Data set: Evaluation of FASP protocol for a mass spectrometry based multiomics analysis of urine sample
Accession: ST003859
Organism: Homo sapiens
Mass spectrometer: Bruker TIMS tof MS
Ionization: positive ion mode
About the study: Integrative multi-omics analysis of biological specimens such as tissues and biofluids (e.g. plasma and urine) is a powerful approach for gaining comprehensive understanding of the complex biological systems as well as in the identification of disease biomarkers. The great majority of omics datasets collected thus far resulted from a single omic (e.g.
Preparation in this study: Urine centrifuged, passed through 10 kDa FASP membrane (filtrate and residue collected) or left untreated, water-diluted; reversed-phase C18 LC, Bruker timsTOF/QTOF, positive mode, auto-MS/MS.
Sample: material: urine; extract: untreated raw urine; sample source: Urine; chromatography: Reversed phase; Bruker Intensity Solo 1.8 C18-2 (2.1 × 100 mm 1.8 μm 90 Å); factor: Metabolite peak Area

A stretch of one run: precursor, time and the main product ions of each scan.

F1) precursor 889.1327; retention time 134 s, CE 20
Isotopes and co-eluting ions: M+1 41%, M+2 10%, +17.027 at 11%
(74.004,1%);
(141.038,1%);
(169.033,100%);
(169.086,1%);
(170.036,16%);
(175.021,2%);
(175.069,2%);
(186.059,1%);
(194.032,2%);
(195.030,1%);
(196.070,1%);
(210.054,2%);
(215.012,2%);
(239.946,1%);
(245.145,1%);
(337.058,27%);
(337.090,1%);
(338.060,7%);
(339.063,1%);
(361.059,18%);
(362.058,6%);
(505.085,8%);
(506.092,1%);
(529.082,8%);
(554.002,1%);
(673.112,8%);
(674.110,2%);
(675.112,1%);
(697.110,1%);
(721.106,3%);
(841.129,1%)

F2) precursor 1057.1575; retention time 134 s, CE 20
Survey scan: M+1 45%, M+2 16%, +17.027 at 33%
(169.033,100%);
(170.034,5%);
(171.037,2%);
(215.012,1%);
(337.058,36%);
(338.063,4%);
(339.062,2%);
(361.057,8%);
(362.061,1%);
(505.084,25%);
(506.088,5%);
(507.089,1%);
(529.083,10%);
(673.111,7%);
(674.110,2%);
(697.111,2%);
(721.101,2%)

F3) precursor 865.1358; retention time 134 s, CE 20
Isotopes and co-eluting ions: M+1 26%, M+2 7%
(47.002,7%);
(61.016,7%);
(79.953,7%);
(97.912,7%);
(120.065,7%);
(128.855,7%);
(147.024,54%);
(150.961,7%);
(169.032,100%);
(198.055,7%);
(220.022,26%);
(246.029,7%);
(255.843,7%);
(283.138,22%);
(311.058,34%);
(323.010,22%);
(328.821,7%);
(337.063,39%);
(339.060,21%);
(361.060,23%);
(365.388,7%);
(377.315,7%);
(416.712,7%);
(457.550,7%);
(458.048,30%);
(464.533,7%);
(470.429,7%);
(493.096,19%);
(494.926,7%);
(505.080,40%);
(505.117,11%);
(633.325,7%);
(689.176,7%);
(706.472,7%);
(727.862,7%);
(838.204,14%)

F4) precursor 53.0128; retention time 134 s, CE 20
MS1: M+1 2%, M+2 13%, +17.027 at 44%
(51.990,10%);
(53.012,100%)

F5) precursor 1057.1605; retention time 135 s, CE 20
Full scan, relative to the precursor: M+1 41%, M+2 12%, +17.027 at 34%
(169.033,100%);
(170.037,5%);
(337.059,43%);
(338.063,4%);
(361.060,11%);
(362.058,1%);
(505.085,28%);
(506.087,3%);
(507.090,1%);
(529.084,7%);
(530.084,4%);
(673.112,5%);
(674.109,2%);
(697.112,2%);
(698.111,1%);
(721.105,2%);
(722.114,1%);
(841.134,2%)

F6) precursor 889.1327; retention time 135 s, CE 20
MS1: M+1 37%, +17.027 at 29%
(137.047,2%);
(141.038,2%);
(152.007,1%);
(169.033,100%);
(170.035,6%);
(171.937,1%);
(196.065,1%);
(336.117,1%);
(337.059,18%);
(338.062,6%);
(341.040,1%);
(361.057,9%);
(362.056,2%);
(505.084,6%);
(506.087,1%);
(529.081,4%);
(535.154,1%);
(673.113,1%);
(697.103,2%);
(721.097,2%)

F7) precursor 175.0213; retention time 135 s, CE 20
(43.018,100%);
(44.047,13%);
(44.766,5%);
(46.067,36%);
(47.424,5%);
(66.315,5%);
(68.996,55%);
(69.011,12%);
(70.618,7%);
(71.461,5%);
(85.278,5%);
(86.059,32%);
(95.208,5%);
(97.782,5%);
(111.003,21%);
(115.223,5%);
(122.331,5%);
(124.840,5%);
(132.463,5%);
(140.370,5%)

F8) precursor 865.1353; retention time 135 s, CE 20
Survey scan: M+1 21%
(84.884,4%);
(91.959,4%);
(92.993,4%);
(103.125,4%);
(130.051,17%);
(137.042,14%);
(169.033,94%);
(169.044,37%);
(169.131,24%);
(170.040,28%);
(170.056,5%);
(171.054,8%);
(175.021,27%);
(193.028,23%);
(215.014,19%);
(298.082,12%);
(318.120,17%);
(337.055,100%);
(338.065,19%);
(359.037,18%);
(388.082,13%);
(408.742,4%);
(415.073,11%);
(426.055,14%);
(442.219,12%);
(483.983,20%);
(505.087,12%);
(505.913,4%);
(510.367,4%);
(519.153,4%);
(527.473,4%);
(673.111,31%);
(721.102,12%);
(799.176,11%);
(841.144,8%);
(844.157,10%)

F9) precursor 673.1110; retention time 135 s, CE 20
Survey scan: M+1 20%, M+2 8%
(119.058,4%);
(138.055,4%);
(152.004,3%);
(166.067,5%);
(167.073,5%);
(169.033,100%);
(169.060,2%);
(170.037,9%);
(170.074,1%);
(337.058,4%);
(338.062,3%)

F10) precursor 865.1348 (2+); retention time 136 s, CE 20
(45.701,4%);
(45.953,4%);
(64.575,4%);
(69.960,4%);
(81.561,4%);
(90.802,4%);
(97.571,4%);
(114.053,25%);
(169.032,100%);
(175.067,21%);
(210.058,27%);
(213.990,20%);
(229.082,22%);
(267.088,18%);
(283.137,25%);
(337.059,32%);
(337.075,10%);
(338.073,19%);
(344.195,20%);
(359.035,22%);
(459.095,20%);
(479.795,12%);
(505.092,29%);
(520.271,4%);
(528.043,24%);
(561.824,4%);
(577.421,4%);
(627.689,4%);
(657.251,8%);
(659.162,13%);
(699.380,4%);
(718.572,5%);
(748.848,4%);
(768.786,4%);
(803.095,4%);
(887.119,19%)

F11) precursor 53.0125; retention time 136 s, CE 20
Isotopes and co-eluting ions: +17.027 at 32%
(52.016,47%);
(53.001,12%);
(53.013,100%);
(53.020,35%)

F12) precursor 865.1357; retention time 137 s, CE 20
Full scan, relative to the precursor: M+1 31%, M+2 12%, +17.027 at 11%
(43.950,7%);
(75.945,7%);
(78.914,7%);
(137.046,37%);
(165.812,7%);
(169.032,83%);
(215.015,26%);
(216.830,7%);
(218.091,7%);
(221.944,7%);
(231.094,17%);
(243.746,7%);
(279.284,7%);
(291.076,16%);
(298.690,7%);
(316.095,24%);
(322.183,12%);
(322.898,22%);
(323.120,25%);
(323.253,7%);
(323.274,9%);
(337.059,100%);
(361.059,36%);
(369.081,7%);
(371.652,7%);
(375.187,7%);
(378.096,31%);
(481.926,29%);
(483.126,35%);
(505.087,29%);
(543.128,11%);
(557.169,24%);
(601.263,38%);
(630.169,28%);
(694.795,17%);
(719.087,14%)
